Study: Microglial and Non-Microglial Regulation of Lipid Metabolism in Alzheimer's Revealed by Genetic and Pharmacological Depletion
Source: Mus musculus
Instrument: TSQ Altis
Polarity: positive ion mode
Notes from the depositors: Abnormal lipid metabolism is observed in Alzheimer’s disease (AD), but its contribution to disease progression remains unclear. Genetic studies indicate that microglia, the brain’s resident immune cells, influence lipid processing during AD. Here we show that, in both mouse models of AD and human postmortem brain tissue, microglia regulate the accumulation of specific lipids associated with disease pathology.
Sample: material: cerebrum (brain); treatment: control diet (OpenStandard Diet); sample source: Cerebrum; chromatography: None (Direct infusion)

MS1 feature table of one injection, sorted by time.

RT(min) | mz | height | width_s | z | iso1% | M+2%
0.03 | 854.6 | 1.1e6 | 4 | - | - | -
0.10 | 665.3 | 2.1e5 | 24 | - | - | -
0.10 | 852.0 | 2.0e5 | 23 | - | - | -
0.10 | 898.9 | 1.9e5 | 6 | - | - | -
0.12 | 556.9 | 1.9e5 | 6 | - | - | -
0.13 | 610.8 | 2.1e5 | 8 | - | - | -
0.15 | 558.7 | 2.5e5 | 8 | - | - | -
0.17 | 586.6 | 2.3e5 | 52 | - | - | -
0.17 | 857.2 | 1.9e5 | 8 | - | - | -
0.17 | 523.8 | 1.8e5 | 14 | - | - | -
0.18 | 712.6 | 7.6e5 | 5 | - | - | -
0.18 | 711.6 | 6.9e5 | 5 | - | - | -
0.18 | 713.6 | 6.5e5 | 8 | - | - | -
0.18 | 726.7 | 4.6e5 | 6 | - | - | -
0.18 | 654.8 | 3.0e5 | 10 | - | - | -
0.18 | 900.0 | 2.5e5 | 9 | - | - | -
0.18 | 924.0 | 2.4e5 | 17 | - | - | -
0.18 | 957.0 | 2.4e5 | 10 | 1 | 80 | -
0.18 | 946.4 | 1.8e5 | 9 | - | - | -
0.20 | 696.5 | 1.5e6 | 4 | - | - | -
0.20 | 576.5 | 7.5e5 | 4 | - | - | -
0.20 | 904.9 | 2.9e5 | 11 | - | - | -
0.20 | 689.9 | 2.9e5 | 5 | - | - | -
0.20 | 966.7 | 2.7e5 | 11 | - | - | -
0.20 | 541.3 | 2.5e5 | 14 | - | - | -
0.20 | 952.8 | 2.3e5 | 17 | - | - | -
0.20 | 936.8 | 2.3e5 | 9 | - | - | -
0.20 | 943.4 | 2.2e5 | 38 | - | - | -
0.20 | 594.1 | 2.2e5 | 23 | - | - | -
0.20 | 935.6 | 2.2e5 | 12 | - | - | -
0.20 | 981.6 | 2.2e5 | 10 | - | - | -
0.20 | 977.6 | 2.2e5 | 27 | - | - | -
0.20 | 965.9 | 2.1e5 | 27 | - | - | -
0.20 | 528.5 | 2.0e5 | 7 | - | - | -
0.22 | 651.0 | 3.3e5 | 5 | - | - | -
0.22 | 971.4 | 3.1e5 | 6 | 1 | 80 | -
0.22 | 869.7 | 3.0e5 | 41 | - | - | -
0.22 | 955.8 | 2.2e5 | 7 | - | - | -
0.22 | 685.0 | 2.0e5 | 14 | - | - | -
0.22 | 995.3 | 1.8e5 | 37 | - | - | -
0.23 | 890.6 | 4.7e5 | 14 | - | - | -
0.23 | 701.3 | 3.3e5 | 8 | - | - | -
0.23 | 879.0 | 2.1e5 | 23 | - | - | -
0.23 | 901.8 | 2.1e5 | 11 | - | - | -
0.23 | 893.9 | 2.1e5 | 10 | - | - | -
0.23 | 995.0 | 1.8e5 | 9 | - | - | -
0.25 | 976.8 | 3.2e5 | 8 | - | - | -
0.25 | 711.2 | 2.9e5 | 4 | - | - | -
0.25 | 527.2 | 2.7e5 | 42 | - | - | -
0.25 | 911.5 | 2.5e5 | 13 | - | - | -
0.25 | 920.8 | 2.4e5 | 40 | - | - | -
0.25 | 897.3 | 2.3e5 | 9 | - | - | -
0.25 | 878.2 | 2.0e5 | 7 | - | - | -
0.25 | 925.0 | 1.9e5 | 20 | - | - | -
0.27 | 972.6 | 3.5e5 | 8 | 1 | 65 | -
0.27 | 845.1 | 2.6e5 | 13 | - | - | -
0.27 | 644.6 | 2.3e5 | 35 | - | - | -
0.27 | 888.3 | 2.2e5 | 20 | - | - | -
0.27 | 560.2 | 2.0e5 | 22 | - | - | -
0.28 | 860.2 | 2.5e5 | 20 | - | - | -
0.28 | 926.7 | 2.1e5 | 310 | - | - | -
0.28 | 980.3 | 2.0e5 | 12 | - | - | -
0.30 | 823.7 | 8.0e5 | 5 | - | - | -
0.30 | 947.0 | 1.9e5 | 21 | 1 | 92 | -
0.32 | 627.1 | 4.8e5 | 10 | - | - | -
0.32 | 913.1 | 2.4e5 | 16 | - | - | -
0.32 | 879.8 | 2.4e5 | 27 | - | - | -
0.32 | 622.4 | 2.1e5 | 306 | - | - | -
0.32 | 958.2 | 1.8e5 | 15 | - | - | -
0.33 | 511.3 | 8.3e5 | 4 | - | - | -
0.33 | 929.3 | 3.6e5 | 5 | - | - | -
0.33 | 930.0 | 3.5e5 | 13 | - | - | -
0.33 | 882.2 | 2.4e5 | 16 | - | - | -
0.33 | 889.9 | 1.9e5 | 20 | - | - | -
0.35 | 673.8 | 3.4e5 | 8 | - | - | -
0.35 | 870.5 | 2.5e5 | 37 | - | - | -
0.35 | 859.4 | 2.1e5 | 9 | - | - | -
0.35 | 984.7 | 1.9e5 | 7 | - | - | -
0.37 | 660.6 | 8.2e5 | 4 | - | - | -
0.37 | 898.1 | 3.5e5 | 13 | - | - | -
0.37 | 595.7 | 2.6e5 | 30 | - | - | -
0.37 | 932.9 | 2.0e5 | 7 | - | - | -
0.38 | 919.7 | 2.7e5 | 15 | - | - | -
0.38 | 919.1 | 2.6e5 | 11 | - | - | -
0.38 | 896.2 | 2.3e5 | 18 | - | - | -
0.38 | 986.0 | 2.2e5 | 8 | - | - | -
0.38 | 922.2 | 2.2e5 | 32 | - | - | -
0.38 | 979.4 | 2.1e5 | 296 | - | - | -
0.40 | 699.5 | 5.4e5 | 18 | - | - | -
0.40 | 934.2 | 4.3e5 | 8 | - | - | -
0.40 | 945.7 | 2.1e5 | 8 | - | - | -
0.40 | 611.7 | 1.8e5 | 9 | - | - | -
0.42 | 877.6 | 2.5e5 | 311 | - | - | -
0.42 | 711.9 | 2.2e5 | 18 | - | - | -
0.42 | 926.3 | 2.0e5 | 31 | - | - | -
0.42 | 875.2 | 1.9e5 | 12 | - | - | -
0.43 | 927.6 | 2.3e5 | 21 | - | - | -
0.43 | 986.6 | 2.0e5 | 299 | - | - | -
0.43 | 907.6 | 1.9e5 | 39 | - | - | -
0.43 | 961.3 | 1.9e5 | 18 | - | - | -
0.45 | 932.4 | 4.6e5 | 5 | 1 | 63 | -
0.45 | 691.7 | 4.6e5 | 13 | - | - | -
0.45 | 859.7 | 2.7e5 | 7 | - | - | -
0.45 | 933.8 | 2.4e5 | 5 | - | - | -
0.45 | 729.2 | 2.2e5 | 8 | - | - | -
0.45 | 637.0 | 2.1e5 | 280 | - | - | -
0.45 | 706.2 | 2.0e5 | 14 | - | - | -
0.45 | 984.5 | 1.9e5 | 10 | - | - | -
0.47 | 673.3 | 4.0e5 | 16 | - | - | -
0.47 | 973.8 | 3.8e5 | 32 | - | - | -
0.47 | 707.7 | 2.8e5 | 7 | - | - | -
0.47 | 589.2 | 2.8e5 | 9 | - | - | -
0.47 | 972.9 | 2.1e5 | 10 | - | - | -
0.47 | 868.4 | 1.9e5 | 23 | - | - | -
0.47 | 989.4 | 1.9e5 | 22 | - | - | -
0.48 | 614.4 | 7.2e5 | 4 | - | - | -
0.48 | 886.7 | 6.2e5 | 10 | - | - | -
0.48 | 583.1 | 3.6e5 | 9 | - | - | -
0.48 | 713.8 | 2.4e5 | 7 | - | - | -
0.50 | 871.7 | 5.2e5 | 6 | - | - | -
0.50 | 639.2 | 4.3e5 | 7 | - | - | -
0.50 | 638.5 | 3.4e5 | 7 | - | - | -
0.50 | 720.8 | 1.8e5 | 8 | - | - | -
0.50 | 522.9 | 1.8e5 | 19 | - | - | -
0.52 | 915.9 | 4.5e5 | 6 | - | - | -
0.52 | 511.1 | 2.5e5 | 21 | - | - | -
0.52 | 657.7 | 2.3e5 | 14 | - | - | -
0.52 | 917.3 | 2.2e5 | 13 | - | - | -
0.52 | 665.7 | 1.8e5 | 10 | - | - | -
0.53 | 928.9 | 3.5e5 | 13 | - | - | -
0.53 | 930.2 | 2.1e5 | 21 | - | - | -
0.53 | 828.2 | 2.0e5 | 10 | - | - | -
0.53 | 978.5 | 1.9e5 | 333 | - | - | -
0.53 | 728.3 | 1.9e5 | 27 | - | - | -
0.53 | 698.9 | 1.9e5 | 10 | - | - | -
0.55 | 748.9 | 3.8e5 | 13 | - | - | -
0.57 | 511.4 | 7.0e5 | 4 | - | - | -
0.57 | 897.7 | 3.4e5 | 299 | - | - | -
0.57 | 727.7 | 2.9e5 | 18 | - | - | -
0.57 | 824.7 | 2.6e5 | 19 | - | - | -
0.57 | 950.7 | 1.9e5 | 25 | - | - | -
0.57 | 984.0 | 1.8e5 | 23 | - | - | -
0.58 | 651.5 | 9.9e5 | 5 | - | - | -
0.58 | 597.1 | 3.0e5 | 5 | - | - | -
0.58 | 921.4 | 2.0e5 | 26 | - | - | -
0.58 | 933.2 | 1.9e5 | 28 | - | - | -
0.60 | 626.5 | 5.1e5 | 4 | - | - | -
0.60 | 905.6 | 3.8e5 | 11 | - | - | -
0.60 | 945.4 | 2.1e5 | 23 | - | - | -
0.60 | 963.7 | 1.8e5 | 283 | - | - | -
0.62 | 599.0 | 2.8e5 | 7 | - | - | -
0.62 | 937.6 | 2.6e5 | 25 | - | - | -
0.62 | 971.0 | 2.2e5 | 16 | - | - | -
0.62 | 964.8 | 2.0e5 | 10 | - | - | -
0.62 | 967.1 | 1.8e5 | 288 | - | - | -
0.63 | 654.6 | 5.2e5 | 10 | - | - | -
0.63 | 673.3 | 4.1e5 | 269 | - | - | -
0.63 | 551.4 | 3.2e5 | 10 | - | - | -
0.63 | 901.5 | 2.7e5 | 26 | - | - | -
0.63 | 678.8 | 2.1e5 | 9 | - | - | -
0.63 | 854.1 | 1.9e5 | 7 | - | - | -
0.65 | 515.3 | 6.9e5 | 6 | - | - | -
0.65 | 674.7 | 3.9e5 | 12 | - | - | -
0.65 | 859.3 | 3.1e5 | 11 | - | - | -
0.65 | 565.5 | 2.3e5 | 27 | - | - | -
0.65 | 827.1 | 2.0e5 | 5 | - | - | -
0.65 | 903.3 | 1.9e5 | 15 | - | - | -
0.65 | 911.1 | 1.8e5 | 11 | - | - | -
0.65 | 620.5 | 1.8e5 | 18 | - | - | -
0.67 | 513.4 | 5.9e5 | 7 | - | - | -
0.67 | 637.5 | 3.4e5 | 21 | 1 | 56 | -
0.67 | 883.8 | 2.6e5 | 38 | - | - | -
0.67 | 876.7 | 2.3e5 | 35 | - | - | -
0.67 | 676.6 | 2.3e5 | 13 | - | - | -
0.67 | 904.2 | 2.0e5 | 11 | - | - | -
0.67 | 972.7 | 2.0e5 | 24 | - | - | -
0.67 | 650.8 | 1.9e5 | 9 | - | - | -
0.68 | 535.3 | 7.1e5 | 4 | - | - | -
0.68 | 744.7 | 6.6e5 | 13 | - | - | -
0.68 | 746.2 | 4.9e5 | 9 | - | - | -
0.68 | 634.5 | 2.6e5 | 326 | - | - | -
0.68 | 825.3 | 2.4e5 | 9 | - | - | -
0.68 | 865.9 | 2.1e5 | 14 | - | - | -
0.68 | 625.1 | 1.8e5 | 14 | - | - | -
0.70 | 967.7 | 2.1e5 | 48 | - | - | -
0.70 | 876.4 | 2.0e5 | 18 | - | - | -
0.70 | 893.2 | 1.9e5 | 28 | - | - | -
0.72 | 922.6 | 3.6e5 | 4 | - | - | -
0.72 | 661.7 | 2.8e5 | 9 | - | - | -
0.72 | 656.4 | 2.5e5 | 5 | - | - | -
0.72 | 923.2 | 1.9e5 | 5 | 1 | 65 | -
0.72 | 883.1 | 1.8e5 | 11 | - | - | -
0.73 | 664.5 | 2.3e5 | 279 | - | - | -
0.73 | 985.8 | 2.2e5 | 278 | - | - | -
0.73 | 727.2 | 2.1e5 | 11 | - | - | -
0.73 | 962.1 | 2.1e5 | 10 | - | - | -
0.73 | 539.1 | 2.0e5 | 25 | - | - | -
0.75 | 555.4 | 4.9e5 | 6 | - | - | -
0.75 | 935.1 | 2.7e5 | 14 | - | - | -
0.75 | 896.4 | 2.0e5 | 7 | - | - | -
0.75 | 860.0 | 2.0e5 | 271 | - | - | -
0.75 | 949.2 | 1.8e5 | 12 | - | - | -
0.77 | 703.5 | 6.9e5 | 6 | - | - | -
0.77 | 844.0 | 2.2e5 | 8 | - | - | -
0.78 | 537.3 | 5.3e5 | 5 | 1 | 39 | -
0.78 | 998.9 | 3.1e5 | 19 | - | - | -
0.78 | 911.6 | 2.7e5 | 11 | - | - | -
0.78 | 939.5 | 2.2e5 | 15 | - | - | -
0.78 | 875.7 | 2.1e5 | 19 | - | - | -
0.78 | 668.6 | 2.1e5 | 18 | - | - | -
0.78 | 870.1 | 2.1e5 | 6 | - | - | -
0.78 | 920.1 | 1.8e5 | 20 | - | - | -
0.78 | 996.1 | 1.8e5 | 10 | - | - | -
0.80 | 933.8 | 2.5e5 | 14 | - | - | -
0.80 | 677.2 | 2.3e5 | 14 | - | - | -
0.80 | 988.0 | 1.9e5 | 20 | - | - | -
0.80 | 931.7 | 1.9e5 | 300 | - | - | -
0.80 | 829.1 | 1.8e5 | 9 | - | - | -
0.80 | 568.6 | 1.8e5 | 18 | - | - | -
0.80 | 917.3 | 1.8e5 | 254 | - | - | -
0.82 | 665.6 | 3.7e5 | 12 | 1 | 55 | -
0.82 | 533.6 | 3.7e5 | 8 | - | - | -
0.82 | 687.9 | 2.8e5 | 10 | - | - | -
0.82 | 649.5 | 2.7e5 | 282 | - | - | -
0.82 | 598.6 | 2.5e5 | 14 | - | - | -
0.82 | 666.4 | 2.2e5 | 16 | - | - | -
0.82 | 976.9 | 2.2e5 | 18 | - | - | -
0.82 | 534.3 | 2.1e5 | 27 | - | - | -
0.82 | 966.1 | 2.0e5 | 268 | - | - | -
0.82 | 996.9 | 2.0e5 | 21 | - | - | -
0.82 | 591.8 | 2.0e5 | 12 | - | - | -
0.82 | 960.8 | 1.8e5 | 279 | - | - | -
0.82 | 877.1 | 1.8e5 | 273 | - | - | -
0.83 | 901.8 | 3.6e5 | 267 | - | - | -
0.83 | 899.3 | 3.0e5 | 8 | - | - | -
0.83 | 686.2 | 2.9e5 | 287 | - | - | -
0.83 | 745.2 | 2.4e5 | 20 | - | - | -
0.83 | 594.6 | 1.9e5 | 14 | - | - | -
0.85 | 553.3 | 6.3e5 | 4 | - | - | -
0.85 | 869.8 | 5.3e5 | 5 | - | - | -
0.85 | 874.5 | 2.2e5 | 261 | - | - | -
0.85 | 962.7 | 2.0e5 | 307 | - | - | -
0.85 | 888.1 | 1.9e5 | 16 | - | - | -
0.87 | 702.0 | 2.7e5 | 9 | - | - | -
0.87 | 710.2 | 2.5e5 | 14 | - | - | -
0.87 | 869.3 | 2.4e5 | 17 | - | - | -
0.87 | 660.0 | 2.4e5 | 6 | - | - | -
0.87 | 905.9 | 2.3e5 | 259 | - | - | -
0.87 | 554.7 | 2.3e5 | 16 | - | - | -
0.87 | 870.5 | 2.1e5 | 12 | - | - | -
0.87 | 596.6 | 2.1e5 | 13 | - | - | -
0.89 | 908.3 | 2.6e5 | 20 | - | - | -
0.89 | 639.4 | 2.2e5 | 282 | - | - | -
0.89 | 860.8 | 2.1e5 | 16 | - | - | -
0.90 | 882.7 | 2.3e5 | 27 | - | - | -
0.90 | 643.7 | 2.1e5 | 260 | - | - | -
0.90 | 942.5 | 1.9e5 | 8 | - | - | -
0.90 | 964.7 | 1.8e5 | 275 | - | - | -
0.92 | 597.5 | 4.2e5 | 33 | - | - | -
0.92 | 719.7 | 4.1e5 | 27 | - | - | -
0.92 | 587.5 | 4.0e5 | 29 | - | - | -
0.92 | 991.7 | 3.6e5 | 5 | - | - | -
0.92 | 674.9 | 2.9e5 | 250 | - | - | -
0.92 | 991.0 | 2.2e5 | 25 | - | - | -
0.92 | 698.7 | 2.2e5 | 10 | - | - | -
0.92 | 825.1 | 2.0e5 | 5 | - | - | -
0.92 | 711.8 | 1.9e5 | 13 | - | - | -
0.92 | 930.4 | 1.9e5 | 9 | - | - | -
0.94 | 918.7 | 4.2e5 | 9 | - | - | -
0.94 | 527.3 | 2.4e5 | 9 | - | - | -
0.94 | 896.2 | 2.3e5 | 5 | - | - | -
0.94 | 628.5 | 2.2e5 | 36 | - | - | -
0.94 | 627.7 | 2.1e5 | 18 | - | - | -
0.95 | 748.8 | 3.7e5 | 263 | - | - | -
0.95 | 824.0 | 2.1e5 | 249 | - | - | -
0.95 | 925.4 | 2.1e5 | 298 | - | - | -
0.97 | 938.7 | 4.0e5 | 247 | - | - | -
0.97 | 619.4 | 3.9e5 | 278 | - | - | -
0.97 | 514.4 | 3.5e5 | 13 | - | - | -
0.97 | 973.1 | 1.9e5 | 252 | - | - | -
0.97 | 875.5 | 1.8e5 | 260 | - | - | -
1.00 | 717.6 | 6.2e5 | 245 | - | - | -
1.00 | 891.4 | 2.7e5 | 280 | 1 | 79 | -
1.00 | 853.8 | 2.4e5 | 260 | - | - | -
1.00 | 985.0 | 2.4e5 | 306 | - | - | -
5.02 | 855.6 | 5.0e5 | 283 | - | - | -
5.02 | 924.4 | 1.9e5 | 264 | - | - | -
5.02 | 985.5 | 1.8e5 | 262 | - | - | -
5.04 | 916.8 | 5.2e5 | 248 | - | - | -
5.04 | 750.4 | 5.0e5 | 246 | - | - | -
5.04 | 647.2 | 2.2e5 | 251 | - | - | -
5.04 | 635.2 | 2.2e5 | 276 | - | - | -
5.04 | 908.7 | 2.0e5 | 255 | - | - | -
5.04 | 882.2 | 1.8e5 | 256 | - | - | -
5.05 | 687.7 | 3.5e5 | 247 | - | - | -
5.05 | 941.8 | 3.5e5 | 303 | - | - | -
5.05 | 911.6 | 2.7e5 | 29 | - | - | -
5.05 | 733.2 | 2.7e5 | 6 | - | - | -
5.05 | 876.6 | 2.6e5 | 356 | - | - | -
5.05 | 930.9 | 2.3e5 | 270 | - | - | -
5.05 | 913.0 | 2.3e5 | 277 | - | - | -
5.05 | 884.6 | 2.2e5 | 246 | - | - | -
5.05 | 932.8 | 2.1e5 | 272 | - | - | -
5.05 | 967.7 | 1.8e5 | 250 | - | - | -
5.06 | 944.8 | 2.6e5 | 286 | - | - | -
5.06 | 863.2 | 2.4e5 | 254 | - | - | -
5.06 | 928.6 | 2.3e5 | 277 | - | - | -
5.06 | 946.1 | 2.2e5 | 253 | - | - | -
5.06 | 910.3 | 2.1e5 | 6 | - | - | -
5.06 | 938.5 | 2.0e5 | 248 | 1 | 80 | -
5.06 | 948.7 | 1.9e5 | 270 | - | - | -
5.08 | 971.9 | 2.1e5 | 264 | - | - | -
5.08 | 997.1 | 2.0e5 | 251 | - | - | -
5.08 | 922.6 | 2.0e5 | 268 | - | - | -
5.09 | 821.6 | 8.7e5 | 248 | - | - | -
5.09 | 730.6 | 4.1e5 | 266 | - | - | -
5.09 | 827.7 | 3.9e5 | 296 | - | - | -
5.09 | 686.6 | 3.4e5 | 264 | - | - | -
5.09 | 661.2 | 2.7e5 | 251 | - | - | -
5.09 | 886.1 | 2.5e5 | 256 | - | - | -
5.09 | 953.7 | 2.4e5 | 269 | - | - | -
5.09 | 901.2 | 1.9e5 | 250 | - | - | -
5.09 | 957.6 | 1.8e5 | 249 | - | - | -
5.10 | 965.6 | 2.2e5 | 10 | - | - | -
5.10 | 896.3 | 2.1e5 | 6 | - | - | -
5.10 | 869.2 | 2.1e5 | 6 | - | - | -
5.10 | 952.8 | 1.9e5 | 281 | - | - | -
5.10 | 638.8 | 1.9e5 | 257 | - | - | -
5.10 | 987.9 | 1.8e5 | 38 | - | - | -
5.10 | 641.2 | 1.8e5 | 11 | - | - | -
5.10 | 964.3 | 1.8e5 | 14 | 1 | 80 | -
5.12 | 727.6 | 3.1e5 | 10 | - | - | -
5.12 | 933.6 | 2.9e5 | 250 | 1 | 87 | -
5.12 | 883.8 | 2.8e5 | 281 | - | - | -
5.12 | 663.5 | 2.3e5 | 287 | - | - | -
5.12 | 880.8 | 2.3e5 | 6 | - | - | -
5.12 | 893.1 | 2.2e5 | 5 | - | - | -
5.12 | 728.1 | 2.1e5 | 6 | - | - | -
5.12 | 958.4 | 1.9e5 | 6 | - | - | -
5.12 | 677.1 | 1.8e5 | 5 | - | - | -
5.13 | 940.0 | 3.1e5 | 8 | - | - | -
5.13 | 862.6 | 2.7e5 | 346 | - | - | -
5.13 | 667.7 | 2.4e5 | 20 | - | - | -
5.13 | 949.4 | 2.0e5 | 14 | 1 | 88 | -
5.14 | 687.6 | 4.7e5 | 51 | - | - | -
5.14 | 919.5 | 3.2e5 | 278 | - | - | -
5.14 | 955.7 | 2.5e5 | 317 | 1 | 92 | -
5.14 | 920.0 | 2.4e5 | 273 | - | - | -
5.14 | 936.1 | 2.2e5 | 256 | 1 | 84 | -
5.16 | 674.1 | 4.1e5 | 4 | - | - | -
5.16 | 980.8 | 3.2e5 | 253 | 1 | 77 | -
5.16 | 979.7 | 2.4e5 | 260 | - | - | -
5.16 | 698.2 | 2.4e5 | 3 | - | - | -
5.16 | 676.7 | 2.4e5 | 282 | - | - | -
5.16 | 946.8 | 2.3e5 | 289 | - | - | -
5.16 | 929.1 | 2.0e5 | 14 | - | - | -
5.17 | 887.3 | 2.0e5 | 5 | - | - | -
5.17 | 995.6 | 1.9e5 | 264 | - | - | -
5.18 | 635.5 | 5.0e5 | 4 | - | - | -
5.18 | 892.7 | 4.7e5 | 6 | 1 | 69 | -
5.18 | 896.7 | 2.3e5 | 18 | - | - | -
5.18 | 895.6 | 2.3e5 | 301 | - | - | -
5.18 | 875.0 | 2.3e5 | 13 | 1 | 77 | -
5.18 | 869.8 | 2.3e5 | 26 | - | - | -
5.18 | 636.1 | 2.1e5 | 7 | - | - | -
5.18 | 936.7 | 2.1e5 | 291 | - | - | -
5.18 | 644.5 | 1.9e5 | 14 | - | - | -
5.20 | 730.4 | 5.4e5 | 10 | - | - | -
5.21 | 887.7 | 3.5e5 | 266 | - | - | -
5.21 | 966.8 | 1.9e5 | 22 | - | - | -
5.21 | 977.4 | 1.8e5 | 284 | - | - | -
5.22 | 685.5 | 4.2e5 | 6 | - | - | -
5.22 | 910.8 | 3.2e5 | 7 | - | - | -
5.22 | 610.9 | 2.0e5 | 22 | - | - | -
5.24 | 961.7 | 2.4e5 | 273 | - | - | -
5.24 | 982.4 | 2.1e5 | 3 | 1 | 91 | -
5.24 | 996.0 | 2.1e5 | 274 | - | - | -
5.24 | 893.0 | 1.9e5 | 18 | - | - | -
5.25 | 748.4 | 4.3e5 | 15 | - | - | -
5.25 | 931.9 | 2.2e5 | 35 | - | - | -
5.25 | 930.6 | 2.1e5 | 8 | - | - | -
5.25 | 954.3 | 1.9e5 | 259 | - | - | -
5.26 | 617.1 | 2.7e5 | 9 | - | - | -
5.26 | 985.8 | 2.4e5 | 26 | - | - | -
5.26 | 868.7 | 2.3e5 | 38 | - | - | -
5.26 | 890.8 | 2.1e5 | 15 | - | - | -
5.26 | 967.7 | 1.8e5 | 7 | - | - | -
5.26 | 956.3 | 1.8e5 | 11 | - | - | -
5.28 | 673.3 | 4.1e5 | 30 | - | - | -
5.28 | 945.7 | 3.4e5 | 18 | - | - | -
5.28 | 872.1 | 2.5e5 | 8 | 1 | 75 | -
5.28 | 957.8 | 2.2e5 | 24 | - | - | -
5.28 | 880.0 | 2.0e5 | 6 | - | - | -
5.28 | 924.0 | 1.9e5 | 3 | - | - | -
5.28 | 991.1 | 1.8e5 | 12 | - | - | -
5.28 | 994.6 | 1.8e5 | 26 | - | - | -
5.29 | 687.2 | 2.7e5 | 7 | - | - | -
5.29 | 684.8 | 2.6e5 | 11 | - | - | -
5.29 | 857.2 | 2.0e5 | 7 | - | - | -
5.30 | 952.2 | 3.4e5 | 6 | - | - | -
